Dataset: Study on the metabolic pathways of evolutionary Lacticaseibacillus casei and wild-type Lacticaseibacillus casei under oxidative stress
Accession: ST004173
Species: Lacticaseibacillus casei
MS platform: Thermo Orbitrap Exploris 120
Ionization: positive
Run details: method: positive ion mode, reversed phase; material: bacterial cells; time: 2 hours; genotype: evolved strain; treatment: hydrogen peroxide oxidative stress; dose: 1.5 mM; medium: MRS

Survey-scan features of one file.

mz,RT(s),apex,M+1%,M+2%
91.6099,225,2.4e6,-,-
571.7723,225,2.1e6,57,-
627.3510,225,1.1e7,29,-
318.6730,225,3.5e6,43,-
303.1906,225,2.9e6,-,-
692.3501,225,2.8e6,41,-
650.4320,225,6.2e6,30,-
578.3208,225,4.8e6,70,-
586.3058,225,2.1e6,-,-
486.2849,225,1.2e7,55,-
689.3953,225,1.1e7,39,-
345.2011,225,1.0e7,37,-
812.5216,225,9.7e6,36,10
586.8345,225,6.1e6,73,-
494.7982,225,5.5e6,46,-
245.1858,225,5.4e6,-,-
601.8438,225,4.1e6,-,-
593.7856,225,2.9e6,112,-
711.3773,225,2.6e6,-,-
457.2884,226,1.3e7,47,-
851.4837,226,9.6e6,37,-
406.7642,226,9.4e6,39,-
403.7393,226,9.4e6,-,-
395.2262,226,6.7e6,37,-
525.3247,226,6.3e6,40,-
437.2366,226,6.2e6,37,-
789.4451,226,6.0e6,47,15
448.7755,226,5.7e6,78,-
658.3933,226,3.5e6,52,-
873.4665,226,3.2e6,36,-
504.3373,226,3.1e6,-,-
87.1659,226,2.9e6,-,-
896.5448,226,2.8e6,-,-
617.8044,226,2.2e6,89,-
595.2895,226,2.1e6,74,-
608.8467,226,1.0e7,61,-
445.7498,226,9.3e6,47,-
516.8113,226,6.9e6,60,-
616.3010,226,4.2e6,-,-
353.7143,226,3.9e6,31,-
496.2765,226,3.8e6,44,-
645.8698,226,3.6e6,-,-
615.7982,226,3.0e6,-,-
194.0810,226,8.0e6,-,-
600.3329,226,6.0e6,71,-
623.3553,226,5.9e6,73,-
166.0860,226,2.3e6,-,-
333.7171,227,4.2e6,-,-
617.3027,227,3.4e6,57,-
265.0969,227,3.1e6,-,-
750.4480,227,1.3e7,37,-
325.2036,227,1.3e7,32,-
513.2868,227,1.2e7,64,-
437.2906,227,1.2e7,47,-
649.4015,227,1.1e7,-,-
630.8603,227,1.0e7,66,-
479.3015,227,9.3e6,41,-
425.7525,227,8.2e6,-,-
375.7274,227,7.5e6,27,-
428.7772,227,6.4e6,53,-
733.4215,227,5.8e6,40,-
467.7627,227,5.8e6,52,-
539.3255,227,5.7e6,-,-
70.3744,227,5.3e6,-,-
694.4584,227,4.6e6,37,-
417.2389,227,4.1e6,47,-
470.7885,227,4.0e6,-,-
473.2754,227,3.7e6,23,-
637.8121,227,3.4e6,80,-
613.3595,227,2.9e6,-,-
639.8180,227,2.2e6,100,-
367.2140,227,1.5e7,41,-
530.8125,227,1.3e7,-,-
547.3369,227,8.2e6,49,-
622.3499,227,6.2e6,59,-
811.4894,227,6.0e6,39,-
856.5474,227,4.1e6,43,-
459.2495,227,4.1e6,54,-
940.5678,227,2.3e6,-,-
284.1389,227,2.0e6,-,-
895.5104,227,4.2e6,35,-
671.3817,227,3.6e6,-,-
833.4722,227,2.6e6,-,-
538.8245,228,1.2e7,18,-
652.8735,228,1.1e7,72,-
71.3762,228,2.8e6,-,-
70.4858,228,2.4e6,-,-
702.4192,228,2.2e6,75,-
652.3433,228,2.0e6,-,-
400.2387,228,1.9e6,-,-
569.3512,228,1.1e7,36,-
459.3044,228,9.7e6,36,-
70.3746,228,9.5e6,-,-
644.3586,228,7.6e6,64,-
70.4303,228,6.7e6,-,-
72.8203,228,6.2e6,-,-
501.3150,228,5.8e6,46,-
71.3205,228,4.3e6,-,-
447.7660,228,4.3e6,-,-
661.3291,228,4.1e6,68,-
639.3155,228,4.0e6,-,-
72.2664,228,3.8e6,-,-
682.3413,228,3.8e6,-,-
548.3637,228,3.4e6,-,-
450.7909,228,3.4e6,50,-
439.2524,228,3.3e6,-,-
659.8244,228,3.3e6,112,-
311.1387,228,3.0e6,-,-
72.3222,228,2.4e6,-,-
898.0131,228,1.9e6,143,-
397.7406,228,9.8e6,35,-
693.4285,228,6.9e6,-,-
72.8762,228,6.1e6,-,-
364.2432,228,4.4e6,40,-
489.7761,228,4.3e6,72,-
855.5152,228,3.0e6,-,-
430.2431,228,2.9e6,-,-
715.4070,228,2.4e6,-,-
900.5724,228,2.1e6,-,-
794.4740,229,1.1e7,37,-
956.5636,229,7.6e6,53,18
777.4478,229,4.2e6,-,-
738.4856,229,2.8e6,-,-
939.5362,229,2.4e6,-,-
355.7300,229,1.3e7,29,-
674.8866,229,1.2e7,76,-
72.8205,229,9.7e6,-,-
75.2663,229,8.4e6,-,-
666.3727,229,7.2e6,65,-
667.3811,229,6.6e6,52,-
73.7664,229,4.5e6,-,-
74.7123,229,3.7e6,-,-
681.8372,229,3.5e6,-,-
76.2122,229,3.4e6,-,-
481.2625,229,3.0e6,53,-
73.8221,229,2.8e6,-,-
561.8400,229,2.7e6,-,-
682.8423,229,2.6e6,129,-
437.2566,229,2.6e6,65,-
74.7681,229,2.6e6,-,-
72.9319,229,2.3e6,-,-
591.3638,229,1.3e7,58,-
711.4081,229,5.3e6,-,-
705.3550,229,3.3e6,69,-
689.8957,229,3.3e6,-,-
472.8034,229,2.5e6,-,-
688.3848,229,6.7e6,71,-
481.3177,229,6.7e6,48,-
208.0966,229,5.9e6,-,-
523.3287,229,3.9e6,50,-
763.8984,229,3.5e6,62,-
213.1595,229,3.3e6,-,-
348.7219,229,2.2e6,-,-
616.3560,229,2.2e6,-,-
754.4793,230,1.5e7,41,14
411.2401,230,1.4e7,40,-
696.8998,230,1.3e7,74,-
377.7432,230,1.1e7,46,-
75.2664,230,9.4e6,-,-
419.7536,230,8.9e6,49,-
386.2564,230,8.4e6,32,-
451.9325,230,7.7e6,59,-
916.5679,230,7.0e6,53,-
75.3221,230,6.5e6,-,-
838.5001,230,5.8e6,39,-
76.2123,230,4.3e6,-,-
77.1582,230,4.1e6,-,-
469.7786,230,3.1e6,-,-
511.7889,230,3.1e6,-,-
76.2681,230,3.0e6,-,-
703.8510,230,3.0e6,122,-
77.2140,230,2.8e6,-,-
727.3683,230,2.6e6,56,-
75.3779,230,2.4e6,-,-
138.0548,230,5.6e6,-,-
77.7681,230,5.2e6,-,-
710.3975,230,4.7e6,83,-
614.3029,230,4.6e6,43,-
643.8480,230,4.6e6,-,-
79.6042,230,4.1e6,-,-
120.0443,230,3.8e6,-,-
583.8518,230,3.7e6,-,-
457.6077,230,3.5e6,72,-
78.6583,230,3.3e6,-,-
592.3914,230,3.0e6,-,-
737.4533,230,3.0e6,-,-
768.4581,230,2.9e6,-,-
79.6599,230,2.8e6,-,-
711.9088,230,2.5e6,-,-
78.7140,230,2.4e6,-,-
725.8654,230,2.2e6,126,-
77.7123,230,7.0e6,-,-
636.3902,230,4.8e6,-,-
678.0659,230,3.2e6,-,-
615.8550,230,2.7e6,-,-
526.2712,230,2.7e6,-,-
491.7924,230,2.5e6,-,-
477.9588,230,2.4e6,-,-
77.8238,230,2.0e6,-,-
515.8068,230,2.0e6,-,-
718.9126,231,1.1e7,81,-
472.6178,231,4.8e6,-,-
748.3792,231,2.3e6,-,-
433.2533,231,1.1e7,45,-
408.2694,231,1.0e7,28,-
798.5055,231,9.1e6,37,-
80.1583,231,5.7e6,-,-
732.4111,231,3.9e6,92,-
607.3374,231,3.8e6,67,-
637.8683,231,3.8e6,61,-
960.5944,231,3.0e6,-,-
503.3296,231,2.9e6,-,-
631.8192,231,2.7e6,93,-
692.7426,231,2.4e6,122,-
629.3540,231,2.2e6,-,-
678.7366,231,2.0e6,-,-
472.9519,231,2.0e6,-,-
483.6341,231,1.9e6,124,-
391.2432,231,1.2e7,41,-
486.9587,231,1.1e7,13,-
740.9259,231,1.1e7,76,-
399.7564,231,9.7e6,38,-
441.7666,231,7.7e6,61,-
492.6341,231,5.8e6,73,-
238.1070,231,4.5e6,-,-
80.2140,231,3.9e6,-,-
82.0501,231,3.3e6,-,-
882.5273,231,3.2e6,-,-
487.6275,231,3.0e6,48,-
82.1059,231,2.6e6,-,-
81.1042,231,2.6e6,-,-
718.4414,231,2.4e6,-,-
824.4848,231,2.4e6,-,-
662.0484,231,2.1e6,-,-
647.3727,231,2.0e6,-,-
81.1599,231,2.0e6,-,-
494.3020,231,1.1e7,52,-
502.8140,231,1.1e7,47,-
536.3110,231,9.4e6,58,-
478.2928,231,2.6e6,-,-
749.3817,231,2.4e6,-,-
540.3749,231,2.3e6,-,-
379.2484,231,2.2e6,-,-
511.3270,232,1.2e7,50,-
544.8244,232,8.3e6,-,-
553.3385,232,7.7e6,60,-
507.3096,232,7.5e6,81,-
512.9851,232,7.4e6,55,-
82.6042,232,3.7e6,-,-
84.4961,232,3.2e6,-,-
514.6371,232,3.1e6,-,-
82.6599,232,2.7e6,-,-
84.5518,232,2.2e6,-,-
770.3919,232,1.9e6,-,-
636.4194,232,1.9e6,-,-
558.3253,232,6.8e6,48,-
681.8944,232,5.0e6,68,-
659.8813,232,4.0e6,68,-
722.0927,232,3.5e6,-,-
691.3976,232,2.8e6,90,-
722.7623,232,2.7e6,-,-
754.4231,232,2.5e6,117,-
71.1532,232,2.3e6,-,-
83.5501,232,2.0e6,-,-
413.2564,232,1.0e7,38,-
521.9851,232,9.4e6,76,-
784.9517,232,9.3e6,63,-
421.7695,232,8.9e6,27,-
762.9390,232,8.7e6,82,-
524.8270,232,7.5e6,-,-
455.2664,232,7.4e6,48,-
463.7799,232,7.0e6,42,-
559.3318,232,6.9e6,48,-
430.2825,232,6.8e6,48,-
566.8373,232,4.8e6,46,-
498.3098,232,4.3e6,85,-
842.5310,232,3.5e6,-,-
736.7683,232,3.3e6,98,-
85.0501,232,2.8e6,-,-
73.5991,232,2.3e6,-,-
86.9420,232,2.1e6,-,-
527.6606,232,1.0e7,86,-
533.3403,232,9.9e6,64,-
536.6605,232,9.5e6,81,-
516.8153,232,4.8e6,98,-
529.3123,232,3.7e6,72,-
776.4371,232,3.2e6,-,-
85.1059,232,2.0e6,-,-
581.3448,233,5.4e6,66,-
720.7505,233,2.0e6,85,-
523.6370,233,1.9e6,-,-
477.2787,233,5.2e6,49,-
766.1190,233,3.3e6,-,-
580.3370,233,3.2e6,-,-
76.0451,233,2.0e6,-,-
551.3359,233,1.1e7,82,-
452.2955,233,6.3e6,45,-
806.9640,233,6.2e6,76,-
531.6534,233,5.7e6,-,-
443.7831,233,5.5e6,49,-
435.2696,233,5.4e6,34,-
703.9075,233,4.9e6,70,-
828.9777,233,4.0e6,104,-
485.7929,233,3.9e6,-,-
597.3644,233,3.5e6,-,-
780.7947,233,3.4e6,78,-
598.3725,233,3.2e6,60,-
543.9879,233,3.2e6,99,-
766.7893,233,3.0e6,-,-
735.4255,233,2.4e6,-,-
652.3769,233,2.2e6,-,-
392.7482,233,2.2e6,-,-
557.0113,234,1.5e7,89,-
817.9868,234,1.3e7,99,-
542.3360,234,1.2e7,92,-
603.3585,234,7.9e6,49,-
555.3537,234,7.5e6,58,-
538.3298,234,6.0e6,50,-
546.8403,234,4.9e6,-,-
795.4711,234,3.9e6,-,-
611.8699,234,3.0e6,-,-
582.2188,234,2.9e6,-,-
476.9550,234,2.5e6,-,-
588.8506,234,2.4e6,-,-
456.6044,234,2.0e6,-,-
831.4870,234,1.2e7,73,-
725.9206,234,5.2e6,88,-
471.2794,234,4.9e6,71,-
558.6635,234,3.4e6,89,-
530.2956,234,1.9e6,-,-
736.9427,234,1.4e7,76,-
566.0111,234,9.1e6,73,-
839.9996,234,7.9e6,106,-
485.9550,234,7.0e6,88,-
474.3089,234,5.2e6,42,-
457.2835,234,4.5e6,-,-
620.3852,234,4.4e6,67,-
862.0134,234,4.2e6,123,-
850.9906,234,3.5e6,73,-
573.6730,234,3.4e6,-,-
568.8535,234,3.1e6,-,-
499.2925,234,3.1e6,-,-
465.7962,234,3.1e6,-,-
575.0112,234,9.7e6,89,-
580.6864,234,6.5e6,98,-
625.3701,234,6.4e6,66,-
577.3663,234,5.9e6,62,-
507.8059,234,3.3e6,-,-
491.6305,234,2.8e6,88,-
634.3823,234,2.4e6,-,-
502.9816,234,2.4e6,-,-
588.0139,234,2.2e6,152,-
384.2351,234,2.0e6,-,-
870.5262,235,1.3e7,76,-
586.3622,235,1.2e7,110,-
284.1391,235,8.6e6,17,-
747.9337,235,4.0e6,90,-
582.3539,235,3.2e6,-,-
758.9557,235,1.1e7,78,-
892.5393,235,1.0e7,71,-
500.6306,235,9.6e6,74,-
647.3847,235,7.6e6,59,-
853.5000,235,5.9e6,80,-
599.3799,235,4.3e6,77,-
875.5135,235,4.2e6,94,-
83.0604,235,4.1e6,-,-
769.9469,235,3.4e6,142,-
746.9608,235,3.3e6,-,-
590.8668,235,2.8e6,-,-
873.0023,235,2.5e6,111,-
772.4560,235,1.2e7,66,-
601.0377,235,1.1e7,88,-
589.6867,235,7.3e6,72,-
889.4813,235,7.0e6,61,-
780.9691,235,6.6e6,88,-
664.4125,235,6.5e6,77,-
642.4000,235,5.6e6,59,-
595.3623,235,5.0e6,118,-
914.5527,235,4.8e6,87,-
506.3062,235,4.4e6,71,-
496.3216,235,3.3e6,51,-
511.9818,235,3.0e6,80,-
884.0267,235,2.7e6,111,-
602.6888,235,2.5e6,87,-
936.5657,235,2.4e6,102,-
487.8087,235,2.1e6,76,-
897.5269,235,2.0e6,-,-
628.8841,235,2.0e6,-,-
616.7161,235,1.9e6,-,-
515.3059,236,9.7e6,71,-
598.6864,236,9.7e6,84,-
615.7131,236,9.3e6,86,-
604.3627,236,6.2e6,62,-
532.3325,236,4.7e6,111,-
517.6570,236,4.3e6,87,-
520.9815,236,4.2e6,81,-
610.0377,236,3.8e6,118,-
655.8940,236,3.5e6,75,-
526.6575,236,3.3e6,83,-
791.9595,236,2.8e6,71,-
